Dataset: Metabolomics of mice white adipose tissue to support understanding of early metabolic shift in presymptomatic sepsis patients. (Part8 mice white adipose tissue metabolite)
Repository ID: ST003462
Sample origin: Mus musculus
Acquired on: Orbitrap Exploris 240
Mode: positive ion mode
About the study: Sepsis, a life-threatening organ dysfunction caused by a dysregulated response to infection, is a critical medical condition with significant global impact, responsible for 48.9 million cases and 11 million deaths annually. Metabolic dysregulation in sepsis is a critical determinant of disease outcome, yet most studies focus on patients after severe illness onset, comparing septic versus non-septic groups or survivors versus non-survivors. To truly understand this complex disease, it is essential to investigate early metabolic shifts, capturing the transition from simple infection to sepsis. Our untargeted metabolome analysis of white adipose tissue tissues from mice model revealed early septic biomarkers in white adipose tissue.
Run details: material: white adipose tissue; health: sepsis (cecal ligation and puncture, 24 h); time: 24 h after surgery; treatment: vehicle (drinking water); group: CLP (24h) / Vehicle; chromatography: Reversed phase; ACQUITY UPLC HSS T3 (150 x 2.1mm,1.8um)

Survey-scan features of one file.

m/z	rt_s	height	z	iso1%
187.133	413	1.7e5	-	-
287.148	413	1.1e5	-	-
768.742	413	2.8e5	-	-
650.559	413	2.4e5	-	-
364.225	413	1.9e5	-	-
372.259	413	1.8e5	-	-
149.023	413	1.6e5	-	-
255.121	413	9.0e4	-	-
780.981	414	3.2e5	-	-
705.886	414	3.0e5	2	83
781.200	414	2.9e5	-	-
809.751	414	2.8e5	-	-
785.931	414	2.1e5	-	-
851.425	414	1.6e5	-	-
113.096	414	1.4e5	-	-
245.150	415	6.2e5	-	-
140.107	415	5.2e5	-	-
241.068	415	4.3e5	-	-
95.085	415	4.2e5	-	-
581.325	415	1.8e5	-	-
786.322	415	9.0e4	-	-
558.288	415	6.1e5	-	-
696.438	415	5.9e5	-	-
234.134	415	5.5e5	-	-
348.722	415	3.8e5	-	-
357.236	415	3.5e5	-	-
786.086	415	2.5e5	-	-
237.170	415	1.7e5	-	-
111.092	415	1.7e5	-	-
686.722	416	8.0e5	3	112
825.432	416	4.4e5	3	147
837.174	416	4.0e5	2	62
909.791	416	3.9e5	3	187
798.441	416	3.2e5	-	-
784.753	416	3.0e5	-	-
785.422	416	2.8e5	-	-
798.694	416	2.4e5	-	-
128.107	416	1.9e5	-	-
72.081	416	1.5e5	-	-
372.189	417	5.8e5	-	-
298.163	417	3.1e5	-	-
185.128	417	2.4e5	-	-
732.590	417	2.2e5	-	-
408.251	417	2.1e5	-	-
805.252	417	1.9e5	-	-
915.488	417	1.9e5	-	-
87.044	417	1.9e5	-	-
345.258	417	1.6e5	-	-
766.859	417	1.6e5	-	-
766.809	417	1.5e5	-	-
578.375	417	1.2e5	-	-
673.848	417	7.8e5	2	69
379.249	417	6.4e5	-	-
702.367	417	5.6e5	-	-
498.804	417	5.0e5	2	56
294.179	417	4.7e5	-	-
227.175	417	4.5e5	-	-
272.197	417	3.1e5	-	-
201.112	417	1.2e5	-	-
432.281	417	8.4e4	-	-
702.618	418	5.9e5	-	-
115.075	418	3.3e5	-	-
706.416	418	1.7e5	-	-
116.986	418	1.4e5	-	-
141.102	418	1.1e5	-	-
673.176	419	5.7e5	-	-
279.170	419	5.3e5	-	-
673.377	419	5.2e5	-	-
672.776	419	4.3e5	-	-
453.344	419	3.9e5	-	-
430.264	419	1.9e5	-	-
231.135	419	1.4e5	-	-
401.262	419	7.7e5	2	38
536.338	419	3.2e5	2	72
84.960	419	2.1e5	-	-
933.522	419	1.7e5	-	-
842.779	419	1.3e5	-	-
155.154	419	9.0e4	-	-
128.071	419	7.8e4	-	-
827.185	420	8.3e5	-	-
901.929	420	8.0e5	-	-
826.603	420	7.3e5	2	143
901.838	420	6.9e5	-	-
709.017	420	6.3e5	-	-
763.095	420	6.2e5	-	-
902.201	420	6.0e5	-	-
901.747	420	5.3e5	-	-
709.089	420	4.7e5	-	-
708.945	420	4.1e5	-	-
708.661	420	3.0e5	2	99
831.345	420	2.5e5	-	-
828.681	420	2.4e5	-	-
764.939	420	2.3e5	-	-
765.172	420	2.1e5	-	-
828.766	420	1.8e5	-	-
618.888	420	1.7e5	-	-
901.562	420	1.7e5	-	-
906.741	420	1.5e5	-	-
187.133	420	1.0e5	-	-
344.254	421	8.3e5	-	-
902.019	421	8.3e5	-	-
902.110	421	7.7e5	-	-
763.632	421	7.2e5	-	-
708.803	421	6.9e5	-	-
708.874	421	6.2e5	-	-
827.268	421	5.6e5	-	-
299.110	421	5.5e5	-	-
763.709	421	5.4e5	-	-
902.293	421	4.8e5	-	-
708.731	421	4.6e5	2	57
277.128	421	4.4e5	-	-
761.024	421	3.5e5	-	-
252.207	421	2.9e5	-	-
902.382	421	2.8e5	-	-
366.237	421	2.8e5	-	-
767.627	421	2.7e5	-	-
831.427	421	2.6e5	-	-
765.092	421	2.6e5	-	-
831.509	421	2.5e5	-	-
901.657	421	2.4e5	-	-
767.393	421	2.2e5	-	-
828.518	421	2.1e5	3	87
767.471	421	2.1e5	-	-
765.014	421	2.1e5	-	-
831.263	421	2.0e5	-	-
281.196	421	1.4e5	-	-
87.080	421	1.3e5	-	-
99.080	421	9.6e4	-	-
419.316	421	8.3e4	-	-
114.066	421	7.7e4	-	-
423.275	421	8.0e5	2	47
796.004	421	5.2e5	-	-
227.212	421	5.1e5	-	-
760.823	421	5.1e5	-	-
788.914	421	4.9e5	-	-
417.250	421	4.8e5	-	-
760.623	421	4.6e5	-	-
696.504	421	3.9e5	-	-
796.147	421	3.5e5	-	-
928.169	421	3.5e5	-	-
788.747	421	3.1e5	3	141
195.099	421	2.6e5	-	-
318.181	421	2.2e5	-	-
197.078	421	1.8e5	-	-
779.020	421	1.8e5	-	-
175.096	421	1.4e5	-	-
157.086	421	1.3e5	-	-
833.259	421	1.3e5	-	-
102.128	421	8.5e4	-	-
175.090	421	7.1e4	-	-
795.860	422	7.0e5	-	-
795.431	422	5.5e5	-	-
696.254	422	2.9e5	-	-
696.382	422	2.7e5	-	-
779.148	422	2.6e5	-	-
116.107	422	1.9e5	-	-
696.128	422	1.8e5	2	117
818.210	422	1.3e5	-	-
215.093	422	1.0e5	-	-
100.112	422	9.2e4	-	-
72.044	422	7.5e4	-	-
277.158	423	5.5e5	-	-
529.330	423	5.3e5	-	-
636.090	423	4.7e5	2	51
635.839	423	3.6e5	2	101
212.176	423	3.3e5	-	-
474.291	423	1.7e5	-	-
779.340	423	1.5e5	-	-
779.293	423	1.5e5	-	-
736.867	423	9.7e4	-	-
278.889	423	9.0e4	-	-
231.159	423	9.0e4	-	-
249.170	423	8.6e4	-	-
535.344	423	7.2e4	-	-
111.117	423	3.7e5	-	-
665.695	423	3.3e5	-	-
376.226	423	3.1e5	-	-
69.070	423	3.0e5	-	-
213.110	423	2.5e5	-	-
811.872	423	2.4e5	-	-
811.729	423	2.4e5	-	-
158.118	423	2.2e5	-	-
774.415	423	2.0e5	-	-
812.017	423	1.8e5	-	-
710.516	423	1.8e5	-	-
169.122	423	1.2e5	-	-
774.617	423	1.1e5	-	-
744.058	423	1.0e5	-	-
378.239	423	9.4e4	-	-
193.122	423	8.0e4	-	-
101.096	423	7.6e4	-	-
467.302	424	8.1e5	2	43
203.121	424	6.4e5	-	-
741.412	424	5.2e5	-	-
364.233	424	4.6e5	-	-
617.328	424	3.9e5	2	54
741.161	424	3.7e5	2	95
967.517	424	3.3e5	-	-
559.345	424	3.0e5	-	-
967.767	424	2.7e5	-	-
604.370	424	2.6e5	-	-
774.014	424	2.5e5	-	-
141.091	424	2.4e5	-	-
774.214	424	2.3e5	-	-
710.640	424	1.2e5	-	-
181.084	424	1.0e5	-	-
271.115	424	9.5e4	-	-
221.138	424	9.2e4	-	-
325.222	425	5.8e5	-	-
721.033	425	5.4e5	3	111
453.344	425	4.2e5	-	-
696.701	425	2.4e5	3	92
707.387	425	1.8e5	2	119
123.080	425	1.5e5	-	-
347.204	425	1.4e5	-	-
346.234	425	1.3e5	-	-
342.249	425	1.1e5	-	-
201.112	425	8.9e4	-	-
489.315	425	8.4e5	2	44
769.061	425	3.0e5	-	-
846.166	425	2.0e5	-	-
691.076	425	1.5e5	-	-
856.117	425	1.4e5	3	143
857.468	425	1.2e5	-	-
506.830	426	5.4e5	2	52
769.336	426	3.1e5	-	-
769.243	426	2.9e5	-	-
845.967	426	2.9e5	-	-
540.304	426	2.7e5	-	-
702.591	426	2.4e5	-	-
577.332	426	1.2e5	-	-
205.988	426	8.3e4	-	-
511.328	427	7.8e5	2	52
684.131	427	6.9e5	2	50
88.021	427	6.5e5	-	-
683.881	427	6.0e5	2	100
245.138	427	4.3e5	-	-
285.131	427	3.8e5	-	-
859.725	427	3.3e5	2	67
765.147	427	2.7e5	-	-
765.002	427	2.1e5	-	-
846.266	427	1.8e5	-	-
207.099	427	1.7e5	-	-
765.433	427	1.6e5	-	-
139.112	427	1.0e5	-	-
199.133	427	9.0e4	-	-
300.202	427	7.1e4	-	-
620.009	427	6.3e5	3	88
481.400	427	5.0e5	-	-
713.456	427	4.7e5	-	-
401.174	427	4.5e5	-	-
776.817	427	2.9e5	-	-
859.976	427	2.8e5	-	-
343.136	427	2.0e5	-	-
656.574	427	1.8e5	-	-
386.275	427	1.2e5	-	-
229.107	427	1.1e5	-	-
774.057	427	9.7e4	-	-
533.341	428	7.3e5	2	59
777.218	428	2.9e5	-	-
184.133	428	2.8e5	-	-
970.768	428	2.7e5	2	75
306.155	428	2.3e5	-	-
971.021	428	2.1e5	-	-
825.428	428	2.1e5	-	-
845.866	428	1.9e5	-	-
852.445	428	1.8e5	-	-
796.442	428	1.7e5	-	-
149.096	428	1.2e5	-	-
564.280	429	7.5e5	3	83
229.143	429	6.0e5	-	-
335.134	429	4.7e5	-	-
692.476	429	4.1e5	-	-
449.276	429	4.0e5	-	-
846.064	429	2.6e5	-	-
277.141	429	2.5e5	-	-
269.136	429	1.9e5	-	-
118.979	429	1.2e5	-	-
146.118	429	1.1e5	-	-
768.970	429	8.3e5	3	88
555.354	429	6.9e5	2	58
366.176	429	6.7e5	-	-
865.218	429	6.7e5	-	-
769.526	429	5.5e5	-	-
865.341	429	4.8e5	-	-
692.275	429	4.7e5	-	-
692.375	429	4.6e5	-	-
301.162	429	4.2e5	-	-
373.090	429	3.9e5	-	-
768.859	429	3.8e5	-	-
771.524	429	3.1e5	-	-
241.141	429	3.0e5	-	-
832.053	429	2.8e5	-	-
137.096	429	1.7e5	-	-
97.065	429	1.3e5	-	-
113.096	429	1.1e5	-	-
308.900	429	1.1e5	-	-
102.091	429	9.1e4	-	-
236.072	429	8.3e4	-	-
577.367	430	6.8e5	2	63
865.470	430	6.4e5	-	-
692.175	430	3.9e5	-	-
169.122	430	3.5e5	-	-
819.061	430	2.6e5	-	-
186.149	430	2.4e5	-	-
236.907	430	1.8e5	-	-
164.984	430	1.5e5	-	-
822.338	430	1.5e5	-	-
119.086	430	1.0e5	-	-
83.085	430	8.8e4	-	-
283.175	430	7.7e4	-	-
321.131	431	5.8e5	-	-
107.085	431	4.3e5	-	-
223.130	431	4.2e5	-	-
824.037	431	3.4e5	-	-
163.075	431	2.6e5	-	-
168.138	431	2.3e5	-	-
358.270	431	2.2e5	-	-
81.070	431	1.9e5	-	-
850.784	431	1.5e5	-	-
195.099	431	1.5e5	-	-
149.023	431	1.5e5	-	-
191.104	431	1.5e5	-	-
863.129	431	5.4e5	3	132
599.380	431	5.0e5	2	68
736.391	431	2.8e5	-	-
653.344	431	2.7e5	-	-
823.842	431	2.5e5	-	-
824.238	431	2.5e5	-	-
322.915	431	1.3e5	-	-
173.961	431	1.3e5	-	-
621.393	432	4.2e5	-	-
842.969	432	3.8e5	-	-
843.220	432	3.1e5	-	-
756.750	432	2.1e5	-	-
205.988	432	8.8e4	-	-
255.122	432	8.5e4	-	-
131.961	432	8.2e4	-	-
228.149	433	2.9e5	-	-
117.091	433	2.8e5	-	-
158.096	433	9.2e4	-	-
263.889	433	8.6e4	-	-
757.029	433	6.1e5	-	-
687.365	433	5.8e5	-	-
630.692	433	5.4e5	-	-
630.525	433	4.9e5	3	87
273.167	433	4.2e5	-	-
945.285	433	3.9e5	-	-
756.228	433	3.8e5	1	56
945.536	433	3.7e5	-	-
687.115	433	3.5e5	2	125
233.115	433	3.5e5	-	-
643.407	433	3.4e5	2	62
665.419	433	2.9e5	-	-
207.159	433	2.1e5	-	-
207.099	433	1.5e5	-	-
175.133	433	1.5e5	-	-
215.128	433	1.4e5	-	-
139.112	433	1.3e5	-	-
180.102	433	1.1e5	-	-
130.963	433	1.1e5	-	-
133.086	433	1.0e5	-	-
215.093	433	9.8e4	-	-
290.160	433	8.5e4	-	-
226.951	433	7.4e4	-	-
293.186	434	7.8e5	-	-
782.815	434	2.9e5	-	-
145.101	434	2.1e5	-	-
131.107	434	1.5e5	-	-
197.117	434	1.2e5	-	-
121.101	434	8.8e4	-	-
163.112	434	8.2e4	-	-
284.295	434	7.7e4	-	-
101.096	434	7.4e4	-	-
120.102	434	7.0e4	-	-
121.050	435	5.1e5	-	-
127.015	435	4.5e5	-	-
865.701	435	4.4e5	-	-
101.060	435	3.2e5	-	-
687.431	435	2.2e5	-	-
865.200	435	2.1e5	-	-
782.714	435	2.0e5	-	-
235.154	435	1.5e5	-	-
258.133	435	1.5e5	-	-
181.122	435	1.3e5	-	-
278.888	435	8.0e4	-	-
865.449	435	4.5e5	2	73
98.984	435	2.6e5	-	-
692.561	435	2.3e5	-	-
692.361	435	1.4e5	-	-
791.419	436	7.5e5	2	151
792.171	436	6.1e5	-	-
336.165	436	4.7e5	-	-
392.255	436	2.7e5	-	-
797.419	436	2.2e5	-	-
314.850	436	1.8e5	-	-
88.022	437	8.1e5	-	-
179.107	437	6.5e5	-	-
151.112	437	5.4e5	-	-
179.961	437	5.1e5	-	-
